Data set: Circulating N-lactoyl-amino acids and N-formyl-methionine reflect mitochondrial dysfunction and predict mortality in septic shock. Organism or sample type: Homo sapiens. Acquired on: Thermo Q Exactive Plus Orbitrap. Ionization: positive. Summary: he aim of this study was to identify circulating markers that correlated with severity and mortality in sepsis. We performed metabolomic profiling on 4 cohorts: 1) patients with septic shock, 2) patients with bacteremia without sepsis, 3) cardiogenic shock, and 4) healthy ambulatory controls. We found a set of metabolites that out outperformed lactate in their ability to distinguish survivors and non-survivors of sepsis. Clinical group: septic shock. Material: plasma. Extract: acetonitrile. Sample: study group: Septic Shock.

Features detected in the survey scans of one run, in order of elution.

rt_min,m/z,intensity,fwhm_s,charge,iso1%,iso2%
4.27,257.074,1.1e6,6,1,11,-
4.27,342.212,8.4e5,6,1,16,-
4.27,273.048,4.8e5,6,-,-,-
4.27,232.030,4.5e5,5,-,-,-
4.27,428.249,4.2e5,5,-,-,-
4.27,279.144,3.3e5,5,-,-,-
4.27,251.149,1.6e5,5,-,-,-
4.27,217.068,1.5e5,7,-,-,-
4.27,146.980,1.4e5,24,-,-,-
4.27,173.092,1.4e5,6,-,-,-
4.27,197.001,6.8e4,14,-,-,-
4.27,113.071,6.4e4,6,-,-,-
4.29,115.087,7.7e5,8,-,-,-
4.29,187.058,6.1e5,6,-,-,-
4.29,176.029,4.8e5,5,-,-,-
4.29,137.069,1.9e5,14,-,-,-
4.29,560.306,1.2e5,6,-,-,-
4.29,565.262,1.1e5,6,-,-,-
4.29,371.032,8.1e4,5,-,-,-
4.29,177.112,6.6e4,9,-,-,-
4.29,640.368,3.6e4,7,-,-,-
4.31,88.076,4.4e5,35,-,-,-
4.31,283.032,4.1e5,7,-,-,-
4.31,384.222,4.0e5,6,1,24,-
4.31,604.108,2.1e5,5,-,-,-
4.31,654.007,6.1e4,10,-,-,-
4.31,223.108,5.4e4,7,-,-,-
4.31,102.128,4.4e4,18,-,-,-
4.33,207.123,1.1e6,5,-,-,-
4.33,582.126,4.7e5,6,1,20,-
4.33,245.077,4.3e5,6,-,-,-
4.33,598.088,4.3e5,7,1,24,-
4.33,289.041,3.9e5,8,-,-,-
4.33,364.098,3.3e5,4,-,-,-
4.33,519.088,2.5e5,5,-,-,-
4.33,396.043,2.4e5,6,-,-,-
4.33,284.170,2.4e5,5,-,-,-
4.33,561.072,2.0e5,7,-,-,-
4.33,297.092,1.9e5,4,-,-,-
4.33,147.065,1.6e5,6,-,-,-
4.33,131.070,1.4e5,6,-,-,-
4.33,563.069,1.3e5,5,-,-,-
4.33,279.157,1.2e5,11,-,-,-
4.33,209.056,1.1e5,6,-,-,-
4.33,620.069,8.9e4,7,-,-,-
4.33,96.081,7.9e4,5,-,-,-
4.33,374.035,7.9e4,6,-,-,-
4.33,151.096,6.8e4,5,-,-,-
4.33,195.121,6.7e4,28,-,-,-
4.33,135.080,6.2e4,20,-,-,-
4.33,160.043,5.8e4,6,-,-,-
4.33,125.004,5.0e4,8,-,-,-
4.33,147.047,4.0e4,5,-,-,-
4.33,70.065,3.7e4,8,-,-,-
4.35,199.001,1.1e6,50,-,-,-
4.35,171.017,1.0e6,6,-,-,-
4.35,287.096,4.1e5,5,-,-,-
4.35,116.034,3.0e5,7,-,-,-
4.35,89.071,2.1e5,7,-,-,-
4.35,473.064,1.9e5,5,-,-,-
4.35,134.058,1.4e5,6,-,-,-
4.35,399.112,1.2e5,5,-,-,-
4.35,215.064,1.1e5,6,-,-,-
4.35,347.095,7.5e4,12,-,-,-
4.35,264.155,7.3e4,10,-,-,-
4.35,400.269,7.0e4,8,-,-,-
4.35,558.290,6.0e4,10,-,-,-
4.35,609.057,5.8e4,5,-,-,-
4.35,192.110,4.5e4,7,-,-,-
4.35,137.071,3.8e4,17,-,-,-
4.37,267.155,1.1e6,4,-,-,-
4.37,159.149,5.4e5,11,1,9,-
4.37,247.058,5.2e5,4,-,-,-
4.37,87.044,3.6e5,6,-,-,-
4.37,114.066,3.5e5,18,-,-,-
4.37,258.074,3.1e5,5,-,-,-
4.37,104.992,2.9e5,10,-,-,-
4.37,177.025,2.7e5,6,-,-,-
4.37,413.017,2.0e5,6,-,-,-
4.37,159.113,1.3e5,8,-,-,-
4.37,632.400,1.2e5,6,-,-,-
4.37,606.347,9.0e4,7,-,-,-
4.37,434.999,7.2e4,6,-,-,-
4.37,203.116,6.1e4,7,-,-,-
4.37,224.100,4.0e4,13,-,-,-
4.39,191.091,1.1e6,5,-,-,-
4.39,80.049,4.1e5,7,-,-,-
4.39,268.090,2.6e5,7,-,-,-
4.39,228.995,1.8e5,10,-,-,-
4.39,152.069,1.7e5,10,-,-,-
4.39,103.075,1.5e5,5,-,-,-
4.39,277.096,1.3e5,6,-,-,-
4.39,637.355,1.2e5,6,1,42,-
4.39,279.134,1.1e5,7,-,-,-
4.39,277.090,1.1e5,6,-,-,-
4.39,284.064,1.0e5,5,-,-,-
4.39,552.159,6.5e4,6,-,-,-
4.39,71.060,4.8e4,13,-,-,-
4.41,340.196,7.9e5,6,1,17,-
4.41,221.092,3.7e5,8,-,-,-
